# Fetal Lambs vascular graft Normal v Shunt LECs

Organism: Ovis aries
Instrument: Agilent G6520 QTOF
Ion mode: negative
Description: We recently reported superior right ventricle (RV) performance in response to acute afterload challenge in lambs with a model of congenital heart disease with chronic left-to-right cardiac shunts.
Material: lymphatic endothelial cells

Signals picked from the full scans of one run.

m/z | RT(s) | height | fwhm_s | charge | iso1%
552.036 | 289 | 4.6e3 | 10 | - | -
206.010 | 289 | 4.3e3 | 17 | - | -
102.957 | 289 | 4.2e3 | 15 | - | -
217.006 | 289 | 3.6e3 | 15 | - | -
797.025 | 289 | 3.4e3 | 19 | 1 | 40
634.040 | 289 | 3.4e3 | 14 | - | -
783.015 | 289 | 3.2e3 | 11 | - | -
553.019 | 289 | 2.8e3 | 13 | - | -
777.042 | 289 | 2.5e3 | 14 | - | -
821.000 | 289 | 2.3e3 | 17 | - | -
256.033 | 289 | 2.2e3 | 13 | - | -
340.037 | 289 | 2.2e3 | 13 | - | -
888.989 | 289 | 1.9e3 | 10 | - | -
996.995 | 289 | 1.8e3 | 8 | - | -
586.051 | 289 | 1.8e3 | 10 | - | -
370.020 | 289 | 1.7e3 | 12 | - | -
765.009 | 289 | 1.5e3 | 10 | - | -
994.010 | 289 | 1.5e3 | 6 | - | -
531.037 | 290 | 4.6e3 | 13 | - | -
427.011 | 290 | 4.2e3 | 16 | - | -
310.084 | 290 | 3.9e3 | 16 | - | -
584.047 | 290 | 3.5e3 | 11 | - | -
613.039 | 290 | 3.4e3 | 12 | - | -
350.964 | 290 | 3.4e3 | 12 | - | -
285.023 | 290 | 3.3e3 | 11 | - | -
656.995 | 290 | 3.0e3 | 13 | - | -
395.993 | 290 | 2.4e3 | 9 | - | -
678.979 | 290 | 2.3e3 | 11 | - | -
763.025 | 290 | 2.2e3 | 12 | - | -
435.015 | 290 | 2.1e3 | 13 | - | -
179.012 | 290 | 2.0e3 | 14 | - | -
416.950 | 290 | 2.0e3 | 9 | - | -
667.079 | 290 | 1.9e3 | 8 | - | -
652.039 | 290 | 1.9e3 | 10 | - | -
902.996 | 290 | 1.8e3 | 11 | - | -
452.025 | 290 | 1.8e3 | 13 | - | -
958.974 | 290 | 1.7e3 | 8 | - | -
367.027 | 291 | 5.3e3 | 10 | - | -
263.035 | 291 | 4.1e3 | 6 | - | -
193.002 | 291 | 4.0e3 | 12 | - | -
421.074 | 291 | 3.3e3 | 11 | - | -
445.989 | 291 | 3.0e3 | 7 | - | -
236.020 | 291 | 2.9e3 | 14 | - | -
422.040 | 291 | 2.8e3 | 15 | - | -
492.986 | 291 | 2.6e3 | 15 | - | -
451.031 | 291 | 2.4e3 | 10 | - | -
336.035 | 291 | 2.1e3 | 9 | - | -
599.025 | 291 | 2.1e3 | 9 | - | -
450.048 | 291 | 2.0e3 | 13 | - | -
902.982 | 291 | 2.0e3 | 7 | - | -
614.051 | 291 | 1.8e3 | 10 | - | -
275.012 | 291 | 1.7e3 | 10 | - | -
353.009 | 291 | 1.7e3 | 11 | - | -
978.976 | 291 | 1.7e3 | 10 | - | -
1034.959 | 291 | 1.5e3 | 6 | - | -
321.014 | 292 | 5.2e3 | 12 | - | -
676.979 | 292 | 5.0e3 | 13 | - | -
389.014 | 292 | 4.2e3 | 13 | - | -
339.075 | 292 | 3.4e3 | 12 | - | -
649.026 | 292 | 3.4e3 | 13 | - | -
695.040 | 292 | 2.8e3 | 9 | 1 | 62
739.000 | 292 | 2.7e3 | 21 | - | -
369.025 | 292 | 2.4e3 | 12 | - | -
1040.029 | 292 | 2.3e3 | 33 | - | -
239.015 | 292 | 2.2e3 | 10 | - | -
807.998 | 292 | 2.1e3 | 17 | - | -
1031.984 | 292 | 2.1e3 | 11 | - | -
532.048 | 292 | 2.1e3 | 12 | - | -
104.954 | 292 | 2.0e3 | 6 | - | -
780.023 | 292 | 1.9e3 | 16 | - | -
866.985 | 292 | 1.9e3 | 5 | - | -
878.982 | 292 | 1.9e3 | 8 | - | -
368.046 | 292 | 1.9e3 | 8 | - | -
922.955 | 292 | 1.8e3 | 8 | - | -
752.990 | 292 | 1.6e3 | 14 | - | -
1030.010 | 293 | 3.3e3 | 72 | - | -
878.997 | 293 | 2.2e3 | 13 | - | -
960.973 | 293 | 1.9e3 | 5 | - | -
914.954 | 293 | 1.8e3 | 9 | - | -
471.014 | 294 | 3.5e3 | 13 | - | -
745.037 | 294 | 3.5e3 | 11 | - | -
418.038 | 294 | 3.3e3 | 10 | - | -
758.984 | 294 | 2.9e3 | 12 | - | -
750.955 | 294 | 2.7e3 | 7 | - | -
716.038 | 294 | 2.7e3 | 12 | - | -
424.985 | 294 | 2.7e3 | 8 | - | -
956.977 | 294 | 2.7e3 | 15 | - | -
478.002 | 294 | 2.4e3 | 8 | - | -
635.012 | 294 | 2.3e3 | 7 | - | -
433.024 | 294 | 2.3e3 | 7 | - | -
754.986 | 294 | 2.2e3 | 14 | - | -
312.988 | 294 | 2.1e3 | 5 | - | -
582.043 | 294 | 2.0e3 | 10 | - | -
560.006 | 294 | 1.8e3 | 9 | - | -
731.017 | 295 | 2.5e3 | 7 | - | -
803.002 | 295 | 1.9e3 | 10 | - | -
827.017 | 295 | 1.8e3 | 17 | - | -
946.953 | 295 | 1.8e3 | 5 | - | -
958.949 | 295 | 1.6e3 | 6 | - | -
724.026 | 295 | 1.4e3 | 10 | - | -
102.994 | 296 | 4.7e3 | 23 | - | -
345.057 | 296 | 4.1e3 | 9 | - | -
425.023 | 296 | 3.1e3 | 14 | - | -
657.026 | 296 | 2.5e3 | 9 | - | -
808.948 | 296 | 2.4e3 | 8 | - | -
606.038 | 296 | 2.1e3 | 13 | - | -
808.010 | 296 | 2.0e3 | 9 | - | -
996.970 | 296 | 1.8e3 | 6 | - | -
267.007 | 297 | 5.5e3 | 23 | - | -
677.008 | 297 | 5.3e3 | 9 | - | -
611.038 | 297 | 4.8e3 | 7 | - | -
379.019 | 297 | 3.8e3 | 9 | - | -
649.052 | 297 | 3.7e3 | 9 | - | -
243.010 | 297 | 3.6e3 | 10 | - | -
572.972 | 297 | 2.9e3 | 9 | - | -
734.963 | 297 | 2.6e3 | 9 | - | -
222.073 | 297 | 2.3e3 | 9 | - | -
816.960 | 297 | 2.3e3 | 6 | - | -
275.058 | 297 | 2.1e3 | 19 | - | -
854.965 | 297 | 2.1e3 | 10 | - | -
860.962 | 297 | 1.7e3 | 6 | - | -
914.930 | 297 | 1.6e3 | 6 | - | -
723.003 | 297 | 1.6e3 | 8 | - | -
181.052 | 297 | 1.6e3 | 9 | - | -
567.059 | 298 | 4.9e3 | 17 | - | -
652.968 | 298 | 3.5e3 | 9 | - | -
721.031 | 298 | 3.4e3 | 9 | - | -
441.041 | 298 | 3.2e3 | 6 | - | -
830.969 | 298 | 2.3e3 | 10 | - | -
157.165 | 298 | 2.0e3 | 23 | - | -
104.991 | 298 | 1.8e3 | 9 | - | -
600.977 | 298 | 1.5e3 | 5 | - | -
552.077 | 299 | 4.4e3 | 4 | - | -
707.020 | 299 | 3.0e3 | 9 | - | -
336.082 | 299 | 2.9e3 | 8 | - | -
285.070 | 299 | 2.4e3 | 5 | - | -
192.109 | 299 | 2.3e3 | 23 | - | -
775.008 | 299 | 2.3e3 | 16 | - | -
890.925 | 299 | 1.9e3 | 8 | - | -
514.022 | 299 | 1.6e3 | 9 | - | -
461.021 | 300 | 3.8e3 | 6 | - | -
582.078 | 300 | 2.6e3 | 18 | - | -
236.064 | 300 | 2.2e3 | 10 | - | -
778.981 | 300 | 1.9e3 | 10 | - | -
185.003 | 300 | 1.8e3 | 20 | - | -
900.917 | 300 | 1.6e3 | 6 | - | -
466.931 | 300 | 1.6e3 | 6 | - | -
764.940 | 300 | 1.5e3 | 6 | - | -
419.079 | 300 | 1.4e3 | 9 | - | -
396.942 | 301 | 5.5e3 | 6 | - | -
398.941 | 301 | 5.4e3 | 4 | - | -
368.994 | 301 | 5.0e3 | 9 | - | -
562.948 | 301 | 4.8e3 | 6 | - | -
395.036 | 301 | 4.7e3 | 9 | - | -
326.964 | 301 | 2.9e3 | 19 | - | -
313.031 | 301 | 2.4e3 | 23 | - | -
712.921 | 301 | 2.4e3 | 8 | - | -
628.933 | 301 | 2.1e3 | 6 | - | -
780.052 | 301 | 1.7e3 | 10 | - | -
1038.920 | 301 | 1.6e3 | 10 | - | -
896.912 | 301 | 1.5e3 | 5 | - | -
408.962 | 302 | 2.9e3 | 14 | - | -
148.029 | 303 | 3.0e3 | 23 | - | -
520.968 | 303 | 1.4e3 | 12 | - | -
201.017 | 304 | 3.2e3 | 23 | - | -
196.102 | 304 | 2.7e3 | 23 | - | -
217.055 | 305 | 3.7e3 | 12 | - | -
170.086 | 305 | 2.1e3 | 23 | - | -
668.971 | 306 | 4.0e3 | 8 | - | -
245.009 | 306 | 2.4e3 | 23 | - | -
585.985 | 306 | 1.6e3 | 12 | - | -
395.091 | 307 | 4.1e3 | 16 | - | -
488.964 | 307 | 4.0e3 | 23 | - | -
452.987 | 307 | 3.9e3 | 10 | - | -
286.988 | 307 | 3.3e3 | 10 | - | -
572.961 | 307 | 2.7e3 | 7 | - | -
229.129 | 307 | 1.6e3 | 12 | - | -
260.974 | 307 | 1.6e3 | 8 | - | -
426.946 | 308 | 3.7e3 | 16 | - | -
707.011 | 308 | 2.6e3 | 10 | - | -
616.979 | 308 | 2.4e3 | 6 | - | -
342.977 | 308 | 2.4e3 | 8 | - | -
146.110 | 308 | 2.3e3 | 13 | - | -
674.932 | 308 | 2.1e3 | 8 | - | -
786.881 | 308 | 2.1e3 | 6 | - | -
288.987 | 308 | 2.1e3 | 19 | - | -
339.983 | 308 | 1.8e3 | 12 | - | -
736.946 | 308 | 1.8e3 | 7 | - | -
524.880 | 308 | 1.7e3 | 9 | - | -
432.036 | 308 | 1.7e3 | 6 | - | -
370.987 | 309 | 4.4e3 | 13 | - | -
229.030 | 309 | 2.9e3 | 19 | - | -
590.942 | 309 | 2.8e3 | 13 | - | -
226.114 | 309 | 2.5e3 | 19 | - | -
351.066 | 309 | 2.0e3 | 5 | - | -
522.875 | 309 | 1.8e3 | 5 | - | -
503.984 | 309 | 1.6e3 | 7 | - | -
372.975 | 309 | 1.5e3 | 4 | - | -
243.009 | 310 | 3.5e3 | 9 | - | -
374.074 | 310 | 1.9e3 | 7 | - | -
684.833 | 310 | 1.8e3 | 5 | - | -
702.880 | 311 | 4.4e3 | 4 | - | -
536.890 | 311 | 4.3e3 | 6 | - | -
760.838 | 311 | 3.7e3 | 6 | - | -
279.278 | 311 | 3.4e3 | 23 | - | -
724.900 | 311 | 3.1e3 | 5 | - | -
546.918 | 311 | 3.0e3 | 13 | - | -
313.093 | 311 | 2.8e3 | 10 | - | -
510.940 | 311 | 2.8e3 | 7 | - | -
382.920 | 311 | 2.3e3 | 7 | - | -
204.987 | 311 | 2.0e3 | 9 | - | -
672.921 | 311 | 1.9e3 | 7 | - | -
746.810 | 311 | 1.8e3 | 7 | - | -
118.015 | 311 | 1.7e3 | 10 | - | -
206.986 | 311 | 1.6e3 | 8 | - | -
263.078 | 312 | 4.9e3 | 10 | - | -
678.840 | 312 | 4.2e3 | 6 | - | -
428.941 | 312 | 3.6e3 | 8 | - | -
200.099 | 312 | 3.0e3 | 23 | - | -
464.922 | 312 | 2.9e3 | 17 | - | -
548.918 | 312 | 2.8e3 | 20 | - | -
300.150 | 312 | 2.4e3 | 19 | - | -
486.900 | 312 | 1.9e3 | 10 | - | -
269.003 | 312 | 1.6e3 | 7 | - | -
354.966 | 312 | 1.5e3 | 10 | - | -
344.946 | 313 | 3.8e3 | 13 | - | -
618.888 | 313 | 3.4e3 | 8 | - | -
454.892 | 313 | 3.0e3 | 13 | - | -
322.900 | 313 | 3.0e3 | 10 | - | -
540.890 | 313 | 3.0e3 | 9 | - | -
376.888 | 313 | 2.7e3 | 16 | - | -
176.971 | 313 | 2.4e3 | 14 | - | -
212.883 | 313 | 2.4e3 | 9 | - | -
658.795 | 313 | 1.9e3 | 7 | - | -
371.099 | 313 | 1.9e3 | 10 | - | -
662.817 | 313 | 1.9e3 | 7 | - | -
488.805 | 313 | 1.9e3 | 6 | - | -
244.960 | 314 | 2.2e3 | 10 | - | -
324.920 | 315 | 4.2e3 | 22 | - | -
620.852 | 315 | 4.1e3 | 11 | - | -
450.948 | 315 | 4.0e3 | 7 | - | -
618.855 | 315 | 3.4e3 | 15 | - | -
322.855 | 315 | 2.9e3 | 23 | - | -
179.013 | 315 | 2.9e3 | 6 | - | -
738.769 | 315 | 2.6e3 | 6 | - | -
688.831 | 315 | 2.4e3 | 16 | - | -
404.860 | 315 | 2.4e3 | 11 | - | -
466.880 | 315 | 2.4e3 | 22 | - | -
508.907 | 315 | 2.3e3 | 7 | - | -
440.842 | 315 | 1.9e3 | 23 | - | -
486.862 | 315 | 1.8e3 | 12 | - | -
798.724 | 315 | 1.7e3 | 12 | - | -
157.123 | 315 | 1.7e3 | 6 | - | -
605.997 | 315 | 1.6e3 | 22 | - | -
258.077 | 315 | 1.6e3 | 5 | - | -
1031.972 | 316 | 1.7e3 | 8 | - | -
269.086 | 317 | 4.9e3 | 11 | - | -
348.965 | 317 | 4.7e3 | 14 | - | -
263.034 | 317 | 4.5e3 | 23 | - | -
326.918 | 317 | 3.2e3 | 20 | - | -
458.856 | 317 | 2.6e3 | 19 | - | -
464.882 | 317 | 2.5e3 | 16 | - | -
490.924 | 317 | 2.2e3 | 21 | - | -
239.076 | 317 | 2.2e3 | 12 | - | -
431.139 | 317 | 2.2e3 | 7 | - | -
682.795 | 317 | 2.0e3 | 9 | - | -
478.897 | 318 | 5.7e3 | 20 | - | -
546.880 | 318 | 2.7e3 | 13 | - | -
522.836 | 318 | 2.2e3 | 11 | - | -
146.068 | 318 | 2.2e3 | 22 | - | -
402.865 | 318 | 2.0e3 | 18 | - | -
180.065 | 318 | 1.8e3 | 42 | - | -
572.919 | 318 | 1.7e3 | 8 | - | -
600.802 | 318 | 1.7e3 | 11 | - | -
318.890 | 319 | 5.1e3 | 11 | - | -
536.857 | 319 | 4.7e3 | 19 | - | -
654.769 | 319 | 4.6e3 | 20 | - | -
630.729 | 319 | 4.4e3 | 23 | - | -
187.040 | 319 | 3.7e3 | 12 | - | -
540.853 | 319 | 3.3e3 | 21 | - | -
598.807 | 319 | 2.9e3 | 23 | - | -
594.814 | 319 | 2.8e3 | 20 | - | -
384.875 | 319 | 2.1e3 | 4 | - | -
666.796 | 319 | 2.0e3 | 10 | - | -
209.005 | 319 | 1.9e3 | 21 | - | -
324.847 | 319 | 1.7e3 | 13 | - | -
371.058 | 319 | 1.7e3 | 23 | - | -
772.708 | 319 | 1.6e3 | 7 | - | -
720.748 | 319 | 1.5e3 | 5 | - | -
780.029 | 319 | 1.4e3 | 20 | - | -
376.852 | 320 | 3.8e3 | 9 | - | -
572.765 | 320 | 3.6e3 | 23 | - | -
242.964 | 320 | 3.6e3 | 30 | - | -
676.807 | 320 | 2.8e3 | 5 | - | -
736.770 | 320 | 2.7e3 | 15 | - | -
524.836 | 320 | 2.6e3 | 22 | - | -
548.879 | 320 | 2.2e3 | 12 | - | -
570.766 | 320 | 2.2e3 | 20 | - | -
442.836 | 320 | 1.8e3 | 23 | - | -
796.718 | 320 | 1.8e3 | 13 | - | -
502.788 | 320 | 1.6e3 | 18 | - | -
636.725 | 320 | 1.6e3 | 18 | - | -
660.761 | 320 | 1.4e3 | 9 | - | -
456.850 | 321 | 4.9e3 | 23 | - | -
454.853 | 321 | 4.3e3 | 22 | - | -
596.809 | 321 | 4.2e3 | 22 | - | -
656.766 | 321 | 3.9e3 | 22 | - | -
400.889 | 321 | 3.4e3 | 16 | - | -
193.001 | 321 | 3.1e3 | 9 | - | -
652.776 | 321 | 2.7e3 | 7 | - | -
658.765 | 321 | 2.6e3 | 10 | - | -
690.687 | 321 | 2.4e3 | 21 | - | -
582.790 | 321 | 2.0e3 | 22 | - | -
576.768 | 321 | 1.9e3 | 21 | - | -
604.840 | 321 | 1.8e3 | 13 | - | -
638.746 | 321 | 1.7e3 | 10 | - | -
580.793 | 321 | 1.6e3 | 12 | - | -
698.722 | 321 | 1.5e3 | 11 | - | -
467.912 | 321 | 1.4e3 | 13 | - | -
400.936 | 322 | 2.9e3 | 5 | - | -
712.735 | 322 | 2.7e3 | 13 | - | -
688.704 | 322 | 2.5e3 | 6 | - | -
794.732 | 322 | 1.6e3 | 9 | - | -
372.850 | 323 | 5.0e3 | 23 | - | -
512.812 | 323 | 3.7e3 | 23 | - | -
296.839 | 323 | 2.2e3 | 23 | - | -
640.749 | 323 | 2.2e3 | 10 | - | -
1040.035 | 323 | 2.0e3 | 27 | - | -
556.754 | 323 | 1.7e3 | 20 | - | -
260.979 | 323 | 1.5e3 | 14 | - | -
714.721 | 324 | 2.8e3 | 16 | - | -
382.879 | 324 | 2.6e3 | 23 | - | -
276.834 | 324 | 2.3e3 | 22 | - | -
716.732 | 324 | 2.2e3 | 7 | - | -
176.929 | 324 | 2.1e3 | 33 | - | -
604.686 | 324 | 1.9e3 | 14 | - | -
296.927 | 324 | 1.5e3 | 8 | - | -
748.654 | 324 | 1.4e3 | 15 | - | -
296.087 | 324 | 1.4e3 | 10 | - | -
516.807 | 325 | 3.9e3 | 23 | - | -
432.805 | 325 | 3.7e3 | 13 | - | -
302.874 | 325 | 3.3e3 | 23 | - | -
174.026 | 325 | 2.4e3 | 8 | - | -
236.882 | 325 | 2.3e3 | 12 | - | -
628.735 | 325 | 2.3e3 | 13 | - | -
552.729 | 325 | 2.0e3 | 8 | - | -
750.636 | 325 | 1.4e3 | 8 | - | -
460.893 | 325 | 1.4e3 | 8 | - | -
574.762 | 326 | 3.3e3 | 13 | - | -
278.829 | 326 | 2.9e3 | 23 | - | -
634.725 | 326 | 2.8e3 | 23 | - | -
616.709 | 326 | 2.2e3 | 18 | - | -
407.956 | 326 | 2.1e3 | 21 | - | -
558.748 | 326 | 1.9e3 | 16 | - | -
498.801 | 326 | 1.9e3 | 16 | - | -
706.995 | 326 | 1.5e3 | 18 | - | -
276.063 | 326 | 1.4e3 | 14 | - | -
145.999 | 326 | 1.4e3 | 19 | - | -
608.680 | 327 | 4.2e3 | 23 | - | -
436.857 | 327 | 2.6e3 | 14 | - | -
618.707 | 327 | 2.1e3 | 17 | - | -
120.038 | 327 | 1.9e3 | 22 | - | -
606.683 | 328 | 4.3e3 | 18 | - | -
632.725 | 328 | 4.3e3 | 23 | - | -
548.722 | 328 | 3.3e3 | 22 | - | -
610.684 | 328 | 3.0e3 | 20 | - | -
236.884 | 328 | 2.0e3 | 10 | - | -
546.725 | 328 | 1.7e3 | 20 | - | -
280.826 | 328 | 1.6e3 | 18 | - | -
282.252 | 328 | 1.5e3 | 22 | - | -
217.023 | 329 | 5.7e3 | 14 | - | -
524.682 | 329 | 2.7e3 | 18 | - | -
196.022 | 329 | 1.6e3 | 14 | - | -
908.056 | 329 | 1.5e3 | 28 | - | -
352.803 | 330 | 3.2e3 | 22 | - | -
179.010 | 330 | 2.7e3 | 18 | - | -
244.963 | 330 | 2.4e3 | 15 | - | -
266.957 | 330 | 2.2e3 | 10 | - | -
640.754 | 330 | 1.9e3 | 6 | - | -
614.697 | 330 | 1.6e3 | 14 | - | -
550.636 | 330 | 1.6e3 | 15 | - | -
1176.241 | 330 | 1.5e3 | 10 | - | -
490.764 | 331 | 5.6e3 | 23 | - | -
492.764 | 331 | 4.1e3 | 23 | - | -
584.639 | 331 | 3.7e3 | 18 | - | -
494.784 | 331 | 2.2e3 | 9 | - | -
430.809 | 331 | 2.1e3 | 22 | - | -
904.527 | 331 | 1.9e3 | 7 | - | -
816.479 | 331 | 1.7e3 | 13 | - | -
842.526 | 331 | 1.7e3 | 8 | - | -
248.837 | 331 | 1.6e3 | 19 | - | -
371.062 | 331 | 1.4e3 | 9 | - | -
846.531 | 331 | 1.4e3 | 10 | - | -
409.958 | 331 | 1.4e3 | 7 | - | -
279.233 | 332 | 4.0e3 | 23 | - | -
488.769 | 332 | 3.1e3 | 23 | - | -
408.764 | 332 | 2.1e3 | 16 | - | -
566.590 | 332 | 2.1e3 | 11 | - | -
325.953 | 332 | 1.8e3 | 16 | - | -
846.518 | 332 | 1.7e3 | 11 | - | -
